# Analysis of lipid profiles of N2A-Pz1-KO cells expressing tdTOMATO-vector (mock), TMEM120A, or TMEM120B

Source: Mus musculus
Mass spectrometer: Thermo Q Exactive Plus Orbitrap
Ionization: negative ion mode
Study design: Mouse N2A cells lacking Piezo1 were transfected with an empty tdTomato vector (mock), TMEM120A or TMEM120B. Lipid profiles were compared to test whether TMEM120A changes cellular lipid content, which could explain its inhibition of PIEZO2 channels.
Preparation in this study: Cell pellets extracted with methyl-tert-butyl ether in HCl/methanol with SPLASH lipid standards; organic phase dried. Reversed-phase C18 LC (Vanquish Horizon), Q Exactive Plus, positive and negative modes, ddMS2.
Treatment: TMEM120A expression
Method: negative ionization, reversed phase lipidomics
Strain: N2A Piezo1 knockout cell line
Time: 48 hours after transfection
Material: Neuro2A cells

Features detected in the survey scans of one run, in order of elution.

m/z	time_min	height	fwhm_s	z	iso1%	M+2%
455.2414	8.14	5.1e4	13	1	28	-
253.1447	8.14	4.0e4	12	-	-	-
645.2890	8.15	5.7e4	9	-	-	-
275.1685	8.16	1.8e5	11	1	20	-
218.0311	8.16	1.4e5	29	-	-	-
532.2677	8.16	5.3e4	9	-	-	-
239.0673	8.17	2.3e5	11	-	-	-
204.9424	8.17	2.1e5	6	-	-	-
469.0291	8.17	1.9e5	127	-	-	-
373.0104	8.17	1.4e5	128	-	-	-
433.1403	8.17	7.2e4	11	1	34	-
430.3173	8.17	4.9e4	9	-	-	-
220.9906	8.17	4.9e4	41	-	-	-
353.2001	8.17	1.5e5	11	1	18	-
323.1685	8.17	5.1e4	15	-	-	-
227.1653	8.18	7.9e4	45	-	-	-
397.2264	8.18	7.2e4	13	-	-	-
394.1749	8.18	5.4e4	13	-	-	-
234.9757	8.19	2.2e5	4	-	-	-
206.0070	8.19	7.5e4	61	-	-	-
319.1931	8.19	5.1e4	11	-	-	-
569.2725	8.20	2.4e5	27	1	25	6
280.1553	8.21	4.6e4	19	-	-	-
557.1777	8.21	4.4e4	16	-	-	-
346.2596	8.22	1.3e5	11	-	-	-
516.2340	8.22	6.1e4	9	1	32	-
204.9424	8.23	2.1e5	7	-	-	-
421.2264	8.23	7.3e4	11	-	-	-
363.2001	8.23	5.0e4	9	-	-	-
441.2527	8.23	4.3e4	10	-	-	-
215.1652	8.24	1.1e5	16	-	-	-
247.1703	8.24	8.1e4	12	-	-	-
393.1715	8.24	2.5e5	14	-	-	-
339.1785	8.24	9.4e4	11	-	-	-
396.1463	8.24	3.8e4	7	-	-	-
475.1746	8.25	8.7e4	13	1	33	-
321.2104	8.25	4.2e4	10	-	-	-
572.2628	8.26	4.3e4	24	-	-	-
408.1791	8.29	6.0e4	16	-	-	-
313.1751	8.30	6.3e4	7	-	-	-
